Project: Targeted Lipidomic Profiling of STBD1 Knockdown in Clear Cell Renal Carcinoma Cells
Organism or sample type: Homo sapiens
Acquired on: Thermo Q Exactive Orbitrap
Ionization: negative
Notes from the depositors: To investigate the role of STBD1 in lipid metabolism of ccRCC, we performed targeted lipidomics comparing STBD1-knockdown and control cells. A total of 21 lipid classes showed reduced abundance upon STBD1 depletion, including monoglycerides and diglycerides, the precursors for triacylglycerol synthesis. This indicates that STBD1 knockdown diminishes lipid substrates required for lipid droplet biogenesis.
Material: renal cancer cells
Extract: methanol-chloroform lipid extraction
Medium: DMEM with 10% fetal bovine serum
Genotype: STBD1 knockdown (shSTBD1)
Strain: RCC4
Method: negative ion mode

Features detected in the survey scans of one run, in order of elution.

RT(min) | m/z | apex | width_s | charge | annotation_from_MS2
8.69 | 770.579 | 2.0e5 | 8 | 1 |
8.69 | 875.566 | 1.7e5 | 16 | 1 | PI 37:2, C46H85O13P [M-H]-
8.71 | 828.576 | 4.6e6 | 13 | 1 |
8.71 | 775.550 | 7.6e5 | 11 | - |
8.71 | 896.564 | 6.4e5 | 11 | 1 |
8.71 | 964.551 | 2.5e5 | 10 | 1 |
8.71 | 761.582 | 2.1e5 | 10 | 1 |
8.74 | 714.508 | 1.8e6 | 13 | 1 |
8.74 | 556.495 | 5.2e5 | 8 | 1 |
8.74 | 782.496 | 2.4e5 | 10 | 1 |
8.77 | 764.522 | 4.0e6 | 10 | 1 |
8.77 | 832.510 | 5.5e5 | 8 | 1 |
8.77 | 734.537 | 3.3e5 | 10 | 1 |
8.77 | 900.497 | 2.7e5 | 8 | 1 |
8.77 | 801.566 | 1.7e5 | 26 | - |
8.80 | 790.537 | 6.2e5 | 6 | 1 |
8.80 | 836.580 | 5.5e5 | 10 | 1 |
8.82 | 1173.761 | 5.3e5 | 7 | - |
8.82 | 1001.567 | 2.1e5 | 23 | 1 |
8.85 | 865.592 | 2.3e6 | 13 | 1 |
8.85 | 933.579 | 6.9e5 | 16 | 1 |
8.85 | 737.584 | 5.2e5 | 8 | 1 |
8.85 | 787.575 | 4.8e5 | 14 | - |
8.85 | 1618.197 | 2.1e5 | 8 | 1 |
8.85 | 789.575 | 1.9e5 | 13 | - |
8.85 | 1178.192 | 1.8e5 | 8 | - |
8.85 | 576.154 | 1.7e5 | 8 | - |
8.88 | 797.605 | 3.3e7 | 10 | 1 |
8.88 | 746.513 | 8.9e6 | 8 | 1 |
8.88 | 796.598 | 2.1e6 | 11 | - |
8.88 | 1175.776 | 8.6e5 | 8 | 1 |
8.88 | 814.501 | 6.7e5 | 10 | 1 |
8.88 | 674.455 | 6.0e5 | 10 | 1 |
8.88 | 643.526 | 5.9e5 | 10 | 1 |
8.88 | 1550.209 | 5.7e5 | 8 | 1 |
8.88 | 1499.116 | 2.3e5 | 8 | 1 |
8.90 | 575.539 | 7.4e7 | 8 | 1 |
8.90 | 565.510 | 5.9e6 | 10 | 1 |
8.90 | 574.533 | 5.0e6 | 6 | - |
8.90 | 529.533 | 2.0e6 | 8 | 1 |
8.90 | 614.550 | 5.2e5 | 10 | 1 |
8.90 | 1068.060 | 4.2e5 | 6 | - |
8.90 | 434.783 | 2.5e5 | 6 | - |
8.90 | 619.565 | 2.1e5 | 8 | - |
8.90 | 573.526 | 2.0e5 | 6 | - |
8.90 | 810.565 | 2.0e5 | 13 | 1 |
8.90 | 611.458 | 2.0e5 | 10 | - |
8.93 | 790.562 | 2.3e6 | 11 | 1 |
8.93 | 592.529 | 1.1e6 | 8 | 1 |
8.93 | 564.504 | 5.1e5 | 8 | - |
8.93 | 689.517 | 4.2e5 | 8 | 1 |
8.93 | 664.427 | 1.9e5 | 10 | - |
8.93 | 609.459 | 1.7e5 | 11 | 1 |
8.96 | 746.579 | 5.5e6 | 6 | 1 | C41H80NO10-
8.96 | 772.529 | 2.3e6 | 8 | 1 | C45H75NO7P-
8.96 | 736.550 | 1.5e6 | 9 | 1 |
8.96 | 568.493 | 7.5e5 | 6 | 1 |
8.96 | 814.564 | 4.0e5 | 5 | 1 |
8.96 | 858.548 | 2.2e5 | 11 | 1 |
8.96 | 700.573 | 1.9e5 | 5 | - |
8.98 | 740.524 | 2.2e6 | 10 | 1 | PE 36:3, C41H76NO8P [M-H]-
8.98 | 854.592 | 9.7e5 | 13 | 1 | PC 38:4, C46H84NO8P [M+HCOO]-
8.98 | 913.582 | 5.8e5 | 8 | 1 | PI 40:4, C49H87O13P [M-H]-
8.98 | 808.512 | 2.2e5 | 16 | 1 |
8.98 | 840.517 | 2.1e5 | 8 | 1 | C46H76NNaO9P-
8.98 | 760.550 | 1.7e5 | 16 | - |
9.01 | 887.566 | 1.5e6 | 6 | 1 | PI 38:3, C47H85O13P [M-H]-
9.03 | 816.577 | 1.6e6 | 13 | 1 | PC 35:2, C43H82NO8P [M+HCOO]-
9.03 | 734.512 | 3.1e5 | 10 | 1 |
9.03 | 598.506 | 2.5e5 | 7 | - |
9.03 | 884.564 | 2.1e5 | 13 | 1 |
9.06 | 764.524 | 3.7e6 | 8 | 1 | PE 38:5, C43H76NO8P [M-H]-
9.06 | 832.512 | 5.3e5 | 8 | 1 |
9.06 | 900.499 | 1.9e5 | 8 | 1 |
9.09 | 837.550 | 4.7e5 | 7 | 1 | PI 34:0, C43H83O13P [M-H]-
9.09 | 939.598 | 2.8e5 | 8 | 1 | PI 42:5, C51H89O13P [M-H]-
9.09 | 816.519 | 2.8e5 | 7 | - |
9.12 | 758.579 | 6.9e5 | 6 | 1 | C42H80NO10-
9.15 | 709.552 | 2.8e6 | 8 | 1 |
9.15 | 812.581 | 7.7e5 | 11 | 1 | C44H82NO7P [M+HCOO]-
9.15 | 777.540 | 3.9e5 | 8 | 1 |
9.17 | 762.566 | 8.9e5 | 20 | 1 | C41H81NO9P-
9.20 | 863.566 | 6.6e6 | 8 | 1 |
9.20 | 838.597 | 5.7e5 | 15 | 1 | C46H84NO7P [M+HCOO]-
9.20 | 931.553 | 5.1e5 | 10 | 1 | C46H85NaO15P-
9.20 | 702.508 | 2.9e5 | 10 | 1 |
9.20 | 999.540 | 2.0e5 | 8 | 1 |
9.23 | 722.513 | 1.4e7 | 8 | 1 | C41H73NO7P-
9.23 | 790.501 | 1.5e6 | 10 | 1 | C42H74NNaO9P-
9.23 | 672.498 | 7.8e5 | 10 | 1 |
9.23 | 858.488 | 5.1e5 | 10 | 1 |
9.23 | 926.475 | 2.4e5 | 10 | 1 |
9.25 | 766.539 | 9.7e5 | 10 | 1 |
9.25 | 878.592 | 6.5e5 | 11 | 1 | C49H85NO10P-
9.25 | 901.582 | 2.9e5 | 8 | 1 | PI 39:3, C48H87O13P [M-H]-
9.25 | 842.592 | 2.5e5 | 16 | - |
9.25 | 752.522 | 1.9e5 | 8 | 1 | PE 37:4, C42H76NO8P [M-H]-
9.28 | 748.529 | 9.2e6 | 8 | 1 | C43H75NO7P-
9.28 | 816.517 | 1.1e6 | 8 | 1 |
9.28 | 934.648 | 3.8e5 | 6 | 1 |
9.28 | 473.283 | 2.0e5 | 18 | - |
9.31 | 728.524 | 8.2e5 | 10 | 1 | PE 35:2, C40H76NO8P [M-H]-
9.31 | 884.503 | 4.0e5 | 8 | 1 |
9.31 | 952.491 | 1.9e5 | 8 | 1 |
9.33 | 774.544 | 1.0e6 | 8 | - | C45H77NO7P-
9.33 | 775.597 | 8.9e5 | 10 | 1 | SM 36:1;O2, C41H83N2O6P [M+HCOO]-
9.33 | 880.607 | 8.1e5 | 11 | 1 | PC 40:5, C48H86NO8P [M+HCOO]-
9.33 | 788.581 | 7.4e5 | 11 | 1 |
9.33 | 577.554 | 3.4e5 | 8 | 1 |
9.33 | 843.591 | 1.7e5 | 15 | 1 |
9.36 | 889.582 | 1.1e6 | 10 | 1 | PI 38:2, C47H87O13P [M-H]-
9.36 | 846.548 | 8.4e5 | 8 | 1 |
9.36 | 914.536 | 2.8e5 | 8 | 1 |
9.36 | 768.531 | 1.7e5 | 6 | - |
9.39 | 778.561 | 7.8e6 | 10 | 1 |
9.42 | 724.529 | 1.8e6 | 8 | 1 | C41H76NO7P [M-H]-
9.42 | 906.623 | 5.4e5 | 8 | 1 | PC 42:6, C50H88NO8P [M+HCOO]-
9.42 | 940.551 | 5.3e5 | 13 | 1 |
9.42 | 1538.138 | 2.1e5 | 7 | 1 |
9.44 | 698.513 | 1.3e6 | 8 | 1 | C39H73NO7P-
9.44 | 803.574 | 2.2e5 | 8 | - |
9.47 | 804.576 | 5.0e7 | 11 | 1 |
9.47 | 872.564 | 2.5e6 | 13 | 1 |
9.47 | 750.543 | 1.7e6 | 10 | 1 | C43H78NO7P [M-H]-
9.47 | 1564.153 | 1.1e6 | 8 | 1 |
9.47 | 744.555 | 7.0e5 | 11 | 1 |
9.47 | 794.547 | 5.4e5 | 13 | 1 |
9.47 | 760.528 | 3.3e5 | 6 | 1 | C44H76NO7P [M-H]-
9.47 | 1632.140 | 2.9e5 | 10 | 1 |
9.50 | 788.545 | 2.0e6 | 13 | 1 |
9.50 | 858.527 | 1.7e5 | 8 | - | C46H78NNaO10P-
9.52 | 790.539 | 3.4e6 | 8 | 1 |
9.52 | 775.549 | 1.2e6 | 11 | 1 | PG 36:1, C42H81O10P [M-H]-
9.55 | 582.511 | 3.0e7 | 6 | 1 | C35H68NO5-
9.55 | 572.482 | 2.3e6 | 8 | 1 |
9.55 | 854.592 | 1.2e6 | 11 | 1 | PC 38:4, C46H84NO8P [M+HCOO]-
9.55 | 536.505 | 8.9e5 | 6 | 1 |
9.55 | 1590.168 | 5.5e5 | 10 | 1 |
9.55 | 681.427 | 4.0e5 | 8 | 1 |
9.55 | 621.521 | 2.9e5 | 6 | 1 |
9.58 | 830.592 | 2.4e7 | 11 | 1 | PC 36:2, C44H84NO8P [M+HCOO]-
9.58 | 880.608 | 6.5e5 | 10 | 1 |
9.58 | 599.501 | 3.7e5 | 8 | - |
9.58 | 820.563 | 3.6e5 | 15 | 1 |
9.58 | 770.571 | 3.1e5 | 13 | 1 |
9.58 | 650.498 | 3.1e5 | 8 | 1 |
9.61 | 748.529 | 5.8e6 | 8 | 1 | C43H75NO7P-
9.61 | 898.579 | 1.7e6 | 13 | 1 |
9.61 | 966.566 | 4.3e5 | 15 | 1 |
9.61 | 889.584 | 4.1e5 | 8 | - |
9.61 | 838.621 | 4.0e5 | 8 | 1 |
9.61 | 1616.183 | 3.2e5 | 8 | 1 |
9.61 | 737.532 | 1.8e5 | 8 | - |
9.63 | 816.517 | 4.4e5 | 10 | 1 |
9.63 | 774.544 | 4.3e5 | 10 | - |
9.63 | 700.529 | 1.8e5 | 10 | 1 |
9.66 | 617.583 | 8.9e5 | 6 | 1 |
9.66 | 690.508 | 6.4e5 | 8 | 1 | PE 32:0, C37H74NO8P [M-H]-
9.66 | 814.597 | 3.3e5 | 13 | 1 |
9.66 | 607.554 | 2.1e5 | 6 | - |
9.68 | 776.583 | 1.8e5 | 11 | 1 |
9.71 | 772.595 | 2.7e6 | 6 | 1 | C43H82NO10-
9.71 | 608.527 | 6.8e5 | 8 | 1 |
9.71 | 762.568 | 4.8e5 | 8 | 1 |
9.71 | 818.569 | 3.9e5 | 6 | 1 | PE 42:6, C47H82NO8P [M-H]-
9.71 | 840.580 | 2.3e5 | 6 | 1 |
9.71 | 598.498 | 2.2e5 | 8 | - |
9.74 | 724.529 | 1.7e6 | 10 | 1 |
9.74 | 792.579 | 2.5e5 | 8 | - |
9.74 | 792.518 | 2.0e5 | 8 | 1 |
9.77 | 716.524 | 1.2e7 | 8 | 1 |
9.77 | 784.511 | 1.2e6 | 8 | 1 |
9.77 | 852.499 | 3.4e5 | 10 | 1 |
9.77 | 777.614 | 3.0e5 | 11 | 1 | SM 36:0;O2, C41H85N2O6P [M+HCOO]-
9.79 | 1464.895 | 1.3e6 | 8 | 1 |
9.79 | 686.513 | 3.6e5 | 8 | 1 | C38H74NO7P [M-H]-
9.79 | 915.598 | 2.1e5 | 8 | 1 | PI 40:3, C49H89O13P [M-H]-
9.82 | 834.527 | 8.6e5 | 8 | 1 |
9.82 | 736.529 | 5.3e5 | 8 | 1 |
9.82 | 902.514 | 2.6e5 | 10 | 1 |
9.85 | 766.539 | 1.1e7 | 8 | 1 |
9.85 | 1438.879 | 4.4e5 | 6 | 1 |
9.85 | 1510.081 | 3.1e5 | 8 | 1 |
9.85 | 762.541 | 2.4e5 | 6 | 1 |
9.88 | 742.540 | 2.6e7 | 10 | 1 |
9.88 | 810.527 | 2.3e6 | 11 | 1 |
9.88 | 792.554 | 2.2e6 | 8 | 1 | C45H80NO8P [M-H]-
9.88 | 1486.085 | 3.8e5 | 8 | 1 |
9.88 | 860.541 | 2.0e5 | 8 | 1 |
9.88 | 1508.065 | 1.9e5 | 6 | 1 |
9.90 | 1261.815 | 1.5e6 | 7 | 1 |
9.90 | 878.514 | 6.6e5 | 13 | 1 |
9.90 | 800.498 | 2.2e5 | 15 | 1 |
9.93 | 946.502 | 2.9e5 | 13 | 1 |
9.93 | 1329.802 | 2.3e5 | 7 | 1 |
9.96 | 1235.799 | 4.7e5 | 6 | 1 |
9.98 | 584.526 | 1.1e7 | 7 | 1 |
9.98 | 574.497 | 4.5e6 | 7 | 1 |
9.98 | 601.517 | 1.3e6 | 7 | 1 |
9.98 | 762.567 | 8.0e5 | 11 | 1 | C41H81NO9P-
9.98 | 698.503 | 8.0e5 | 7 | 1 |
9.98 | 652.514 | 4.9e5 | 7 | 1 |
9.98 | 864.613 | 3.3e5 | 11 | 1 |
9.98 | 618.447 | 2.8e5 | 7 | 1 |
9.98 | 538.521 | 2.6e5 | 7 | 1 |
9.98 | 623.537 | 2.1e5 | 7 | 1 |
9.98 | 829.763 | 1.9e5 | 8 | 1 |
10.01 | 792.580 | 2.4e5 | 8 | 1 | PC 33:0, C41H82NO8P [M+HCOO]-
10.01 | 1464.894 | 2.3e5 | 8 | 1 |
10.04 | 774.545 | 7.3e6 | 8 | 1 | C45H77NO7P-
10.04 | 842.532 | 9.7e5 | 8 | 1 |
10.04 | 910.520 | 4.0e5 | 8 | 1 |
10.06 | 788.581 | 1.1e6 | 11 | 1 |
10.06 | 856.607 | 9.7e5 | 13 | 1 | PC 38:3, C46H86NO8P [M+HCOO]-
10.06 | 776.737 | 4.4e5 | 11 | 1 |
10.06 | 766.708 | 3.5e5 | 11 | 1 |
10.06 | 890.714 | 2.0e5 | 10 | 1 |
10.06 | 793.727 | 1.8e5 | 11 | 1 |
10.06 | 856.569 | 1.7e5 | 11 | 1 |
10.09 | 818.593 | 2.1e6 | 13 | 1 |
10.09 | 724.529 | 6.9e5 | 10 | 1 |
10.09 | 886.580 | 3.3e5 | 11 | 1 |
10.12 | 844.608 | 9.5e5 | 13 | 1 | PC 37:2, C45H86NO8P [M+HCOO]-
10.12 | 814.597 | 2.7e5 | 21 | 1 | C44H84NO7P [M+HCOO]-
10.12 | 866.628 | 1.9e5 | 24 | 1 |
10.15 | 774.610 | 9.8e5 | 8 | 1 | C43H84NO10-
10.15 | 882.623 | 1.9e5 | 18 | 1 | PC 40:4, C48H88NO8P [M+HCOO]-
10.17 | 764.581 | 2.5e6 | 13 | 1 |
10.17 | 596.526 | 9.4e5 | 8 | 1 |
10.17 | 586.498 | 3.5e5 | 7 | 1 |
10.17 | 832.568 | 3.4e5 | 11 | 1 |
10.17 | 1466.909 | 2.8e5 | 8 | 1 |
10.20 | 584.526 | 5.9e5 | 8 | 1 |
10.20 | 891.597 | 5.2e5 | 10 | 1 |
10.20 | 574.498 | 2.1e5 | 8 | 1 |
10.23 | 776.560 | 2.7e6 | 10 | 1 | C45H79NO7P-
10.23 | 845.551 | 2.1e5 | 10 | - |
10.23 | 912.535 | 1.7e5 | 10 | 1 |
10.25 | 790.597 | 5.0e6 | 13 | 1 |
10.25 | 858.584 | 7.5e5 | 11 | 1 |
10.25 | 802.576 | 3.1e5 | 10 | 1 | C47H82NO7P [M-H]-
10.25 | 926.572 | 3.1e5 | 11 | 1 |
10.25 | 1263.830 | 2.5e5 | 8 | 1 |
10.28 | 674.513 | 5.8e5 | 8 | 1 | C37H74NO7P [M-H]-
10.31 | 840.613 | 3.8e5 | 11 | 1 | C46H86NO7P [M+HCOO]-
10.31 | 836.543 | 2.6e5 | 8 | 1 |
10.33 | 768.555 | 1.9e6 | 8 | 1 | C43H79NO8P-
10.33 | 816.613 | 9.5e5 | 23 | 1 | C44H86NO7P [M+HCOO]-
10.36 | 700.529 | 1.3e7 | 10 | 1 | C39H75NO7P-
10.36 | 768.516 | 1.5e6 | 12 | 1 |
10.36 | 730.540 | 1.4e6 | 10 | 1 | C40H77NO8P-
10.36 | 836.504 | 5.3e5 | 12 | 1 |
10.36 | 904.491 | 2.1e5 | 13 | 1 |
10.36 | 798.529 | 1.7e5 | 10 | 1 |
10.36 | 758.487 | 1.7e5 | 12 | 1 |
10.39 | 750.544 | 1.0e7 | 8 | 1 | C43H77NO7P-
10.39 | 756.555 | 5.5e5 | 11 | 1 |
10.39 | 1121.887 | 3.6e5 | 10 | 1 |
10.42 | 776.560 | 3.5e6 | 8 | 1 | C45H79NO7P-
10.42 | 818.532 | 1.1e6 | 10 | 1 |
10.42 | 886.520 | 3.5e5 | 10 | 1 |
10.42 | 473.283 | 1.9e5 | 21 | 1 |
10.44 | 726.545 | 3.2e6 | 12 | 1 | C41H77NO7P-
10.44 | 844.547 | 5.0e5 | 10 | 1 |
10.44 | 794.532 | 4.1e5 | 12 | 1 | C42H78NNaO9P-
10.44 | 676.529 | 3.1e5 | 8 | 1 | C37H75NO7P-
10.44 | 917.613 | 2.0e5 | 8 | 1 | PI 40:2, C49H91O13P [M-H]-
10.44 | 912.535 | 1.8e5 | 10 | 1 |
10.44 | 962.679 | 1.7e5 | 6 | 1 |
10.50 | 908.639 | 2.8e5 | 10 | 1 | PC 42:5, C50H90NO8P [M+HCOO]-
10.52 | 770.531 | 3.5e5 | 11 | 1 |
10.52 | 803.629 | 1.8e5 | 10 | 1 | SM 38:1;O2, C43H87N2O6P [M+HCOO]-
10.55 | 702.544 | 2.2e6 | 11 | 1 | C39H77NO7P-
10.55 | 874.579 | 4.7e5 | 11 | 1 |
10.58 | 806.592 | 3.1e6 | 11 | 1 |
10.58 | 728.559 | 6.5e5 | 11 | 1 |
10.58 | 598.542 | 2.4e5 | 6 | 1 |
10.61 | 752.560 | 2.1e6 | 10 | 1 |
10.61 | 820.548 | 3.1e5 | 8 | 1 |
10.63 | 778.575 | 1.2e6 | 10 | 1 |
10.63 | 794.571 | 4.8e5 | 8 | 1 |
10.63 | 772.586 | 2.3e5 | 11 | 1 | C43H83NO8P-
10.66 | 832.608 | 1.7e7 | 11 | 1 |
10.66 | 858.623 | 3.0e6 | 13 | 1 | PC 38:2, C46H88NO8P [M+HCOO]-
10.66 | 900.595 | 2.1e6 | 13 | 1 |
10.66 | 768.555 | 7.2e5 | 8 | 1 | PE 38:3, C43H80NO8P [M-H]-
10.66 | 822.579 | 4.0e5 | 13 | 1 |
10.66 | 855.660 | 3.4e5 | 13 | 1 | SM 42:3;O2, C47H91N2O6P [M+HCOO]-
10.66 | 1620.216 | 1.9e5 | 10 | 1 |
10.68 | 968.582 | 7.5e5 | 15 | 1 |
10.68 | 926.611 | 4.2e5 | 16 | 1 |
10.68 | 890.567 | 2.3e5 | 15 | 1 |
10.71 | 1036.569 | 2.6e5 | 16 | 1 |
10.77 | 610.542 | 4.1e6 | 6 | 1 |
10.77 | 600.513 | 1.5e6 | 6 | 1 |
10.77 | 820.586 | 4.4e5 | 8 | 1 | PE 42:5, C47H84NO8P [M-H]-
10.77 | 627.532 | 3.6e5 | 8 | 1 |
10.77 | 802.575 | 2.9e5 | 10 | 1 |
10.77 | 678.529 | 1.8e5 | 6 | 1 |
10.82 | 718.540 | 1.0e6 | 8 | 1 | PE 34:0, C39H78NO8P [M-H]-
10.82 | 786.527 | 1.8e5 | 6 | 1 |
10.85 | 826.642 | 5.9e5 | 8 | 1 | C47H88NO10-
10.87 | 1466.910 | 1.8e6 | 8 | 1 |
10.87 | 800.626 | 1.5e6 | 6 | 1 | C45H86NO10-
10.87 | 790.598 | 9.4e5 | 8 | 1 |
10.87 | 817.616 | 4.8e5 | 6 | 1 |
10.87 | 1534.898 | 2.3e5 | 8 | 1 |
10.87 | 820.548 | 2.0e5 | 13 | 1 |
10.87 | 868.612 | 1.7e5 | 6 | 1 |
10.90 | 752.560 | 1.5e6 | 10 | 1 | C43H80NO7P [M-H]-
10.93 | 744.555 | 2.8e7 | 10 | 1 |
10.93 | 812.543 | 3.1e6 | 10 | 1 |
10.93 | 770.571 | 2.3e6 | 11 | 1 |
10.93 | 880.530 | 1.0e6 | 11 | 1 |
10.93 | 1490.116 | 4.2e5 | 7 | 1 |
10.93 | 948.517 | 4.0e5 | 13 | 1 |
10.93 | 802.514 | 3.6e5 | 11 | 1 |
10.93 | 838.558 | 3.0e5 | 13 | 1 |
10.93 | 1512.098 | 2.8e5 | 7 | 1 |
10.93 | 636.557 | 1.8e5 | 7 | 1 |
10.93 | 874.513 | 1.8e5 | 10 | 1 |
10.93 | 829.533 | 1.7e5 | 11 | 1 |
10.96 | 714.545 | 6.8e5 | 10 | 1 | C40H78NO7P [M-H]-
10.98 | 1263.830 | 2.1e6 | 7 | 1 |
10.98 | 852.658 | 1.0e6 | 8 | 1 | C49H90NO10-
10.98 | 842.628 | 7.7e5 | 8 | 1 |
10.98 | 1331.818 | 3.3e5 | 7 | 1 |
10.98 | 869.648 | 1.9e5 | 5 | 1 |
10.98 | 473.283 | 1.8e5 | 21 | - |
11.04 | 826.642 | 3.9e5 | 7 | 1 | C47H88NO10-
11.09 | 676.557 | 4.1e5 | 8 | 1 |
11.12 | 754.571 | 1.8e5 | 26 | 1 |
11.17 | 612.558 | 1.2e6 | 7 | 1 |
11.17 | 602.529 | 7.6e5 | 7 | 1 |
11.17 | 629.548 | 3.1e5 | 8 | 1 |
11.17 | 726.536 | 2.0e5 | 8 | 1 |
11.20 | 1178.779 | 2.0e6 | 8 | 1 | C61H112NO20-
11.20 | 1246.766 | 5.4e5 | 8 | 1 |
11.20 | 1168.750 | 3.7e5 | 8 | 1 |
11.20 | 778.576 | 3.5e5 | 21 | 1 | C45H82NO7P [M-H]-
11.20 | 688.589 | 1.9e5 | 7 | 1 |
11.23 | 1468.926 | 2.3e5 | 8 | 1 |
11.23 | 753.564 | 2.3e5 | 8 | - |
11.23 | 846.625 | 1.9e5 | 16 | 1 | PC 37:1, C45H88NO8P [M+HCOO]-
11.23 | 1314.753 | 1.8e5 | 8 | 1 |
11.25 | 828.658 | 3.6e5 | 8 | 1 |
11.28 | 802.642 | 6.5e5 | 7 | 1 | C45H88NO10-
11.28 | 1152.763 | 5.3e5 | 8 | 1 |
11.31 | 872.579 | 2.6e5 | 8 | 1 |
11.31 | 1265.847 | 2.5e5 | 8 | 1 |
11.34 | 804.592 | 1.1e6 | 8 | 1 | C47H83NO7P-
11.36 | 792.613 | 1.0e6 | 18 | 1 |
11.36 | 860.600 | 1.9e5 | 15 | 1 |
11.39 | 840.658 | 6.6e5 | 8 | 1 | C48H90NO10-
11.39 | 830.629 | 2.6e5 | 8 | 1 |
11.42 | 872.683 | 3.8e5 | 7 | 1 |
11.45 | 818.629 | 1.3e6 | 16 | 1 |
11.45 | 702.545 | 7.1e5 | 10 | 1 | C39H78NO7P [M-H]-
11.45 | 886.616 | 2.5e5 | 16 | 1 |
11.48 | 754.576 | 3.5e5 | 23 | 1 | C43H82NO7P [M-H]-
11.48 | 758.571 | 2.7e5 | 11 | 1 | C42H82NO8P [M-H]-
11.50 | 1016.726 | 3.6e6 | 6 | 1 |
11.50 | 1084.713 | 8.7e5 | 6 | 1 |
11.50 | 1006.697 | 6.9e5 | 6 | 1 |
11.50 | 806.609 | 3.2e5 | 8 | 1 |
11.50 | 970.720 | 3.0e5 | 6 | 1 |
11.50 | 932.522 | 2.8e5 | 11 | 1 |
11.50 | 1152.700 | 2.3e5 | 6 | 1 |
11.53 | 728.560 | 7.5e6 | 10 | 1 | C41H79NO7P-
11.53 | 796.548 | 1.3e6 | 10 | 1 |
11.53 | 864.535 | 5.3e5 | 11 | 1 |
11.53 | 786.519 | 2.2e5 | 10 | 1 |
11.56 | 990.710 | 1.3e6 | 6 | 1 |
11.56 | 1058.697 | 3.2e5 | 6 | 1 |
11.56 | 980.681 | 2.5e5 | 6 | 1 |
11.61 | 704.561 | 5.5e5 | 10 | 1 |
11.61 | 1180.794 | 4.9e5 | 7 | 1 | C61H114NO20-
11.61 | 657.513 | 4.5e5 | 7 | 1 |
11.64 | 857.676 | 2.4e6 | 11 | 1 | SM 42:2;O2, C47H93N2O6P [M+HCOO]-
11.64 | 925.664 | 5.4e5 | 11 | 1 |
11.64 | 993.651 | 2.4e5 | 13 | 1 |
11.69 | 730.576 | 2.0e6 | 11 | 1 | C41H81NO7P-
11.69 | 831.661 | 7.7e5 | 11 | 1 |
11.69 | 683.528 | 4.2e5 | 10 | 1 |
11.69 | 798.564 | 3.9e5 | 10 | 1 |
11.69 | 899.648 | 1.7e5 | 11 | 1 |
11.69 | 866.551 | 1.7e5 | 11 | 1 |
11.72 | 834.623 | 2.7e5 | 15 | 1 | PC 36:0, C44H88NO8P [M+HCOO]-
11.77 | 860.639 | 5.4e5 | 18 | 1 | PC 38:1, C46H90NO8P [M+HCOO]-
11.77 | 709.544 | 1.7e5 | 10 | 1 |
11.80 | 886.655 | 3.0e5 | 16 | 1 | PC 40:2, C48H92NO8P [M+HCOO]-
11.80 | 842.673 | 1.9e5 | 6 | 1 |
11.88 | 1018.742 | 8.3e5 | 6 | 1 |
11.88 | 654.560 | 4.6e5 | 8 | - |
11.88 | 1086.729 | 2.3e5 | 6 | 1 |
11.91 | 664.589 | 7.1e5 | 7 | 1 | C41H78NO5-
11.91 | 655.564 | 4.7e5 | 8 | 1 |
11.93 | 854.673 | 1.7e7 | 6 | 1 | C49H92NO10-
11.93 | 844.644 | 4.6e6 | 6 | 1 |
11.93 | 922.661 | 3.0e6 | 6 | 1 |
